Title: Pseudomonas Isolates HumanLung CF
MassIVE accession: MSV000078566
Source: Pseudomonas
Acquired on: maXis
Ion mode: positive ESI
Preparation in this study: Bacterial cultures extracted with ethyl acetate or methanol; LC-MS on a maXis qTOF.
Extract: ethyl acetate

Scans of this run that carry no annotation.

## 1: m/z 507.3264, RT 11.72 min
VS (above 70% of base peak): 507.3195
M (10-30%): 437.2296
W (below 10%): 95.0823,133.0852,155.0674,201.1582,209.0423,209.1171,221.9686,227.1236,234.9745,241.9489,243.1233,259.1292,270.9187,305.0016,319.0734,335.1725,412.4606,436.2138,437.9895,438.2311,439.1568,441.2954,443.2963,459.2243,459.3007,469.3156,504.5258,504.8163,505.1929,505.2927,505.4283

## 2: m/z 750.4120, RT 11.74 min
VS (above 70% of base peak): 709.3766
S (30-70%): 710.3787,711.3819
M (10-30%): 712.3769,748.4862
W (below 10%): 98.9843,195.0226,202.9937,233.0021,282.9436,356.1779,388.2264,394.7496,523.2245,578.5125,621.3030,634.8860,638.2695,642.6553,653.3218,654.3159,678.1214,693.3407,695.3508

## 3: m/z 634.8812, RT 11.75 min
VS (above 70% of base peak): 226.9494,362.9251
S (30-70%): 158.9608,430.9127
M (10-30%): 90.9756,129.9863,159.9690,175.0952,221.2221,227.0005,228.9675,247.2042,249.1538,255.1885,285.3013,291.2366,294.9370,296.1878,310.3199,311.3021,374.1645,429.8828,431.4725,498.9083,516.1216,564.8498,567.2878,569.3120,570.3200,595.4611,610.7597,617.4257,631.2791,631.5665,632.3768,633.1525

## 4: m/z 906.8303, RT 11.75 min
VS (above 70% of base peak): 226.9493
S (30-70%): 634.8743
M (10-30%): 158.9609,320.8598,362.9212,430.9238,566.8721,702.8640,903.5662,903.7365,904.5645,904.7506
W (below 10%): 135.0017,221.0327,221.9744,227.9473,243.0858,245.1017,283.2717,301.0046,310.2008,311.9062,369.0862,395.0462,430.2376,499.2745,508.5691,570.4531,591.3945,635.8900,636.8829,702.9187,737.4902,770.8541,771.8666,865.9593

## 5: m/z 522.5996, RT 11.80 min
VS (above 70% of base peak): 522.5981
S (30-70%): 133.0880,260.1656,270.3123,396.2867,451.2151,486.3003,503.2936,519.3065
M (10-30%): 216.9140,222.0851,239.1385,248.9697,265.1282,267.1406,282.9549,283.2662,288.1859,319.1421,373.2161,381.3237,386.6812,387.1430,399.1953,415.2753,432.0987,437.9792,476.1829,476.4695,483.3382,485.2917,485.7827,520.2819,520.3378,520.4180,520.4952

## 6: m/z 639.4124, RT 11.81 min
VS (above 70% of base peak): 639.4062
M (10-30%): 569.3129
W (below 10%): 115.0720,226.9571,265.9609,283.2580,284.2678,285.2851,301.2193,311.2939,336.9310,339.3421,342.6672,346.1492,363.9377,365.9326,393.2063,409.9798,419.2248,428.1405,430.9081,458.2402,481.2534,525.3853,537.3281,567.8389,570.3039,573.0234,589.8968,634.8975,635.8854,636.3663,636.4379,636.5630,637.3831,637.4479

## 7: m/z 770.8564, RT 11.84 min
VS (above 70% of base peak): 226.9503
S (30-70%): 430.9093,498.8990,566.8892,634.8704
M (10-30%): 135.0826,158.9639,265.2759,362.9254,497.8172,499.9037,738.4628,745.4270,767.5403
W (below 10%): 92.0968,108.0844,188.1543,197.9706,216.9312,247.2354,255.9295,390.1693,413.1069,431.9218,432.9159,469.9188,496.3178,529.3682,635.8701,662.2670,710.3602,723.4975,744.2921,767.4669,767.6733,768.2076

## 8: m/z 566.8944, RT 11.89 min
VS (above 70% of base peak): 226.9500,362.9278
S (30-70%): 158.9639,294.9379,430.9137,565.3794
M (10-30%): 122.0559,156.9860,201.0933,227.1926,239.1499,271.1088,286.1794,304.1818,363.9337,371.1996,429.1656,430.4980,463.7804,471.9617,497.3119,498.8883,524.3407,550.3423,564.6046,564.9969
W (below 10%): 237.0500,242.1099,298.3115,311.2252,446.8497,453.9224,502.8201,518.3439,565.2341,565.3363

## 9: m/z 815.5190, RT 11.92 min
VS (above 70% of base peak): 815.5121
M (10-30%): 123.1153,150.1124,164.0972,169.1567,197.9706,226.9503,258.2328,270.9741,300.9837,533.2711,542.9248,565.5071,575.5101,576.4944,577.5156,678.8807,748.4781,749.4894,810.5493,813.5283
W (below 10%): 137.1299,153.1628,243.9334,266.0381,271.9805,312.0150,331.1735,430.9093,480.1703,525.4249,583.8797,626.3268,748.8968,770.8386,813.4434

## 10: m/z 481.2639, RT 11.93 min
VS (above 70% of base peak): 481.2600
M (10-30%): 441.2990
W (below 10%): 127.1461,129.9887,132.9200,188.1055,195.1201,242.9837,255.9330,272.9826,312.0014,312.3248,316.1092,338.2101,343.1679,355.0264,362.9239,406.9353,408.7354,410.3379,428.1646,429.8667,438.3233,442.2973,443.3112,452.9353,460.3460,471.0069,476.4157,479.2563,479.3516,479.4006

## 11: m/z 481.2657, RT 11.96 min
VS (above 70% of base peak): 481.2625
M (10-30%): 441.2962
W (below 10%): 122.0934,142.1332,149.0259,153.1286,166.0968,209.0358,210.0391,226.9499,244.9387,294.1305,301.1467,303.1942,381.3192,383.1591,384.7576,426.4787,434.9976,436.2227,439.2448,442.3033,459.3055,475.7910,478.3339,479.1819,479.2391,479.3085,479.4090

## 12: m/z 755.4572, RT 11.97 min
VS (above 70% of base peak): 711.3798
S (30-70%): 710.3818,712.3770
M (10-30%): 226.9498,265.9608,713.3835,752.5173,753.5215,755.4492
W (below 10%): 97.0932,158.9618,165.1596,176.1370,184.0751,261.1576,337.8555,386.9345,401.1838,431.4072,447.9149,474.3555,478.2245,653.4163,667.7843,685.4554,686.9565,689.4989,695.3536,696.3494,706.9402,709.3854,709.4659,711.1840,713.6375,714.1478,753.6847

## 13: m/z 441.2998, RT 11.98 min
VS (above 70% of base peak): 441.2962
M (10-30%): 147.0643,275.1043,438.2431,439.2369
W (below 10%): 122.0979,149.1418,178.1152,201.0345,208.8357,215.0954,226.9501,253.1812,253.3110,261.1482,262.2232,315.1669,356.1563,371.1734,390.9176,396.4365,397.4156,399.2438,406.2058,438.3241,439.3578

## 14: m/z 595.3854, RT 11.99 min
VS (above 70% of base peak): 595.3808
M (10-30%): 158.9619,458.9733,509.2707,525.2910,526.2945
W (below 10%): 155.0677,168.9503,173.0821,222.1470,230.1023,269.1145,287.1568,289.0413,294.9401,325.0757,330.2194,331.2035,333.1836,355.1582,410.8991,457.8359,460.9404,521.3071,527.8282,543.2899,547.3181,550.6009,552.5926,592.4114,592.8735,593.3552,593.5124,593.5900

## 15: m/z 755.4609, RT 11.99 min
VS (above 70% of base peak): 711.3776
S (30-70%): 710.3831,712.3813
M (10-30%): 713.3858,752.5119,755.4535
W (below 10%): 73.9187,120.0836,120.9665,158.9658,162.9273,164.0187,226.9501,227.0041,227.2130,235.1641,265.9610,272.7662,327.0845,387.2010,416.2280,511.3293,555.8039,612.4935,618.8126,656.6792,687.4294,689.4132,691.4521,695.3617,709.3746,714.3866,715.4157,751.4932,752.5786,753.5226

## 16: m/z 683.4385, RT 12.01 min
VS (above 70% of base peak): 683.4343
M (10-30%): 613.3318,681.4355
W (below 10%): 129.9888,155.0725,164.0033,179.0217,226.9512,255.1858,263.1292,267.1855,270.9846,272.9829,292.1683,342.1222,371.0849,393.1667,414.9090,429.0937,435.2093,465.2174,493.4684,495.2778,496.2835,523.4613,547.5178,597.3243,615.3375,617.0068,634.8571,637.0749,641.8598,665.4982,679.5535,680.4361,681.3204

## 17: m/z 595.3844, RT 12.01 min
VS (above 70% of base peak): 595.3802
M (10-30%): 525.2915,526.2977
W (below 10%): 147.9994,158.9720,184.8939,185.0780,215.1303,216.9141,226.9543,243.1142,253.1367,273.1407,298.3152,310.3100,311.2150,311.2938,312.9584,314.2127,362.9285,369.3086,392.8906,430.9445,434.9229,469.2429,518.3762,525.2034,547.2711,548.0161,550.5867,551.6068,560.8951,592.3734,592.4122,593.3210,593.5873

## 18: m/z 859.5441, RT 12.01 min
VS (above 70% of base peak): 859.5344
M (10-30%): 158.9679,198.9717,210.0824,226.9524,270.0088,498.9050,855.5994,855.7158,856.2008,857.1959,857.5538
W (below 10%): 175.1218,195.9745,217.1076,227.9522,247.0264,253.0607,295.1893,299.1233,340.2883,362.9182,381.2959,399.0989,415.2296,516.2899,581.2734,585.9069,608.3035,685.5938,750.5002,762.5013,793.5286,794.5042,817.4370,855.2025

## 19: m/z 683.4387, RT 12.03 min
VS (above 70% of base peak): 683.4329
W (below 10%): 123.0890,134.1293,158.9648,165.0187,169.0482,200.0957,223.0608,226.9496,230.1380,244.1201,253.0065,276.8356,283.2602,315.2500,344.9207,402.2167,413.1356,430.0975,445.9709,525.3386,545.4379,551.3413,559.3215,568.0702,607.3865,612.7924,613.3385,614.3549,637.8425,664.4659,670.2587,680.4272,681.3576,681.4045,681.6362

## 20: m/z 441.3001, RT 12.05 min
VS (above 70% of base peak): 441.2951
M (10-30%): 438.2351,439.2530
W (below 10%): 117.0546,179.0509,187.0673,193.0275,213.1793,215.0835,215.2440,217.0987,236.9797,243.1203,269.0978,275.1108,303.1559,304.9744,305.9720,307.9206,315.1549,334.9614,350.3930,372.0013,373.1689,374.1034,375.7215,393.3362,397.3120,398.2604,426.0759,436.2972,436.5216,439.1820

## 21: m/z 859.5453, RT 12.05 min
VS (above 70% of base peak): 859.5363
M (10-30%): 158.9637,197.9765,198.9744,226.9500,386.1441,430.9154,441.2933,498.8911
W (below 10%): 129.9910,140.1664,162.0065,245.2251,270.9805,294.9257,295.1515,309.9980,314.2125,336.9526,363.9216,401.9258,437.1787,444.3090,495.2554,509.2341,605.7259,703.8906,723.4774,728.9894,747.2982,749.4885,836.5757,855.5251,856.7632,857.2184,857.5366

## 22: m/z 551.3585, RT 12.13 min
VS (above 70% of base peak): 551.3530
M (10-30%): 129.9982,311.2954,481.2679,549.3533
W (below 10%): 95.0846,102.0903,107.0078,134.8382,209.8465,214.1194,226.9475,270.2756,270.9770,271.2867,280.9771,294.9440,298.3160,299.3203,299.3547,303.1396,312.2993,328.2380,389.3071,432.1608,454.3397,465.2358,465.3303,465.3775,467.2336,485.2830,485.7828,530.3281,535.3940,549.2801,549.3972

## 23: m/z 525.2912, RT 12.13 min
VS (above 70% of base peak): 525.2874
M (10-30%): 260.1607,522.5981,523.5997
W (below 10%): 173.0820,177.1450,225.1825,228.1481,256.9631,264.2025,270.2783,271.0737,288.1866,327.9870,401.7317,437.2384,449.1761,461.1122,485.3531,509.3615,518.9857,519.5153,522.3717,522.4606,523.2805,523.3125

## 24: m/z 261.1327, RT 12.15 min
VS (above 70% of base peak): 261.1318
W (below 10%): 67.8870,67.9904,73.9085,95.0419,102.9693,105.8460,113.8971,119.9029,132.0777,146.0552,147.0657,150.1643,156.0954,157.1287,161.0107,173.1007,175.0638,175.8260,176.0767,190.0815,190.1281,202.1280,206.9741,217.2254,228.0639,236.1296,257.1066,259.0768,259.1122

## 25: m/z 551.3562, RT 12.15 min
VS (above 70% of base peak): 551.3566
M (10-30%): 481.2551,503.2747
W (below 10%): 115.1555,122.0937,142.0600,145.9615,197.0754,226.9565,229.0656,236.9467,260.1207,265.9549,270.2769,270.9754,284.2650,288.2001,290.2032,298.3132,298.3458,306.1783,311.2966,327.2221,344.3089,362.9251,364.2150,366.0133,377.1973,382.2959,391.1975,430.9001,468.1585,538.5475,548.8422,549.3486,549.4830

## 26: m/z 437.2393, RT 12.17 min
VS (above 70% of base peak): 437.2372
M (10-30%): 435.2165
W (below 10%): 59.9067,111.1134,129.9959,150.9724,197.0739,214.2154,225.2481,230.9848,238.0137,263.0878,275.8874,280.1638,287.0190,336.1505,348.2335,352.1504,355.1625,366.1046,369.0877,369.1795,372.9394,377.7269,380.2679,386.6654,392.8481,399.2111,399.2429,402.2501,405.2071,425.1782,429.2207,435.3057

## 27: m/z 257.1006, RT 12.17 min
VS (above 70% of base peak): 257.0983
M (10-30%): 115.8954,175.0612,203.0711
W (below 10%): 94.0667,105.0328,133.0536,137.1026,142.0624,146.0648,174.0575,187.0569,188.0760,195.1068,199.1378,200.1049,213.0173,233.0821,240.1364,255.0879,255.1133,255.1776

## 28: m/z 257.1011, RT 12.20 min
VS (above 70% of base peak): 257.0990
W (below 10%): 71.0226,90.9799,129.9144,174.1653,175.0655,177.0815,184.1108,186.0624,187.0598,189.0813,209.1382,214.1311,217.1141,245.7685,255.0500,255.1036

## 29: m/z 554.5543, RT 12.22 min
VS (above 70% of base peak): 554.5507
S (30-70%): 311.2899,551.3572,552.3572
M (10-30%): 226.9440,253.8243,270.2827,288.2875,298.3121,311.3276,312.2973,551.6350,552.8246
W (below 10%): 95.0825,146.0646,185.0808,216.9261,221.8150,261.1675,282.9544,287.1488,371.0968,371.2310,383.1829,389.0395,416.9631,417.0078,429.8056,456.9168,475.3141,485.2559,535.3470,551.8218,552.2681

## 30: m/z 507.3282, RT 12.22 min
VS (above 70% of base peak): 507.3262
M (10-30%): 437.2331,441.3055,505.3292
W (below 10%): 96.8914,111.1175,142.0572,171.0620,177.1076,178.1206,181.9515,226.9554,235.1184,265.9675,289.0853,291.2301,311.9212,324.1480,342.7964,359.1968,421.2155,422.2083,425.1740,438.2534,443.1822,458.4492,459.2041,460.2196,461.3658,470.8740,475.2361,475.3011,477.3029,491.2879,504.3124,505.1125

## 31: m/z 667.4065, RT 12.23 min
VS (above 70% of base peak): 629.3706
M (10-30%): 158.9628,226.9501,630.3721,665.4401,667.4116
W (below 10%): 127.1464,133.9845,197.9740,251.1307,256.2679,257.9108,266.9679,270.2942,270.9881,283.3361,287.1434,311.2937,311.3233,312.2957,326.0673,362.9112,379.1740,413.8001,433.4474,445.2706,448.7326,466.2269,523.4724,528.8481,565.1494,608.4084,631.3807,634.1260,634.8895,665.4954

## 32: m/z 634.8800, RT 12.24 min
VS (above 70% of base peak): 158.9660,362.9253
S (30-70%): 226.9491,430.9149
M (10-30%): 179.0961,192.1466,228.9534,255.1570,264.2468,283.2568,294.9395,295.9382,304.9599,309.3270,322.0659,335.2964,359.8715,364.9409,376.1920,391.2081,431.9159,437.2368,465.2310,498.8991,529.3048,566.8240,566.8856,569.3098,601.3412,617.4225,619.8118,631.3708,631.4319,632.3824,632.4224,632.8779

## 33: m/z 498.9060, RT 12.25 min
VS (above 70% of base peak): 226.9497
S (30-70%): 158.9600,362.9256
M (10-30%): 260.1599,294.9348,455.3044,495.8399
W (below 10%): 90.8619,129.9864,175.0216,175.0559,203.1300,227.9610,261.1670,283.1749,288.1924,292.9644,293.0529,295.9792,349.1649,386.2652,388.8583,396.3210,406.8274,413.2167,419.9702,430.9065,438.2317,453.3038,455.3607,456.3161,464.7836,476.9544,495.2331,496.4471,497.3185

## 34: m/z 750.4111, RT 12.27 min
VS (above 70% of base peak): 709.3810
S (30-70%): 710.3853,711.3793
M (10-30%): 712.3812
W (below 10%): 693.3531,748.4814

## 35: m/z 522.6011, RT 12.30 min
VS (above 70% of base peak): 490.2968,520.3250
S (30-70%): 102.1291,133.1064,185.0405,233.1277,260.1671,271.3259,283.2756,288.1970,289.2075,307.0807,315.2371,365.1877,366.9998,394.2099,397.2457,433.6842,437.2289,438.1873,454.9844,456.2877,456.8494,457.2705,459.3790,463.2679,477.4297,485.7783,503.2949,509.8329,515.5771,519.5202,519.8462,520.3998,520.5450

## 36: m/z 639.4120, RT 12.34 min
VS (above 70% of base peak): 639.4077
W (below 10%): 118.8982,129.9798,134.0904,136.1558,163.0365,200.1017,215.1158,226.9440,230.8574,235.1915,265.9646,265.9934,284.1907,300.1498,309.2876,309.9878,310.2892,310.3137,311.3029,313.1662,324.9544,327.3352,362.9286,401.9287,431.9122,510.2544,549.5779,558.2832,569.3104,597.4207,607.3878,608.4130,635.5595,637.3113,637.3801

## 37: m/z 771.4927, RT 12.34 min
VS (above 70% of base peak): 771.4874
S (30-70%): 158.9622,226.9509
M (10-30%): 362.9242,430.9148,498.8992,566.8914,634.8746,701.3931
W (below 10%): 113.1125,132.0889,146.0694,148.1278,162.0979,175.0930,179.9840,195.0078,224.7612,272.1158,363.9296,427.2444,492.2387,505.3404,508.9294,515.3593,521.2736,567.8965,568.8889,595.5790,635.8784,702.3930,731.4559,739.6116,745.5106,769.4223,769.4837

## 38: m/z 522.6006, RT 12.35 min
VS (above 70% of base peak): 522.5961
M (10-30%): 149.9593,170.1004,216.9218,226.9482,227.2016,251.8532,260.1598,277.1839,303.0939,304.1409,307.7673,336.9055,345.1616,362.1100,379.4257,417.2636,423.1081,438.4198,452.2418,463.2542,463.3227,478.2987,488.7639,503.3252,504.3256,511.0862,513.7932,519.3418,519.5235,520.5322

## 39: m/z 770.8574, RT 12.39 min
VS (above 70% of base peak): 226.9513
S (30-70%): 195.0032,430.9059
M (10-30%): 129.9864,156.9860,158.9621,168.1337,227.1985,228.9714,265.9558,292.9609,362.9258,363.9328,441.3068,498.9004,520.3979,526.3974,566.8892,587.9018,630.2026,634.8718,701.4093,702.8643,728.4841,766.4449,767.5590,768.5490,770.8480
W (below 10%): 320.3364,329.2432,523.4025,527.2651,578.1493,605.9028,707.4844,728.8762

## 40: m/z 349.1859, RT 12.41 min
VS (above 70% of base peak): 349.1818
W (below 10%): 66.0890,160.1354,176.1977,218.1771,218.2053,231.9861,289.2747,298.2532,324.8680,342.1037,347.1304
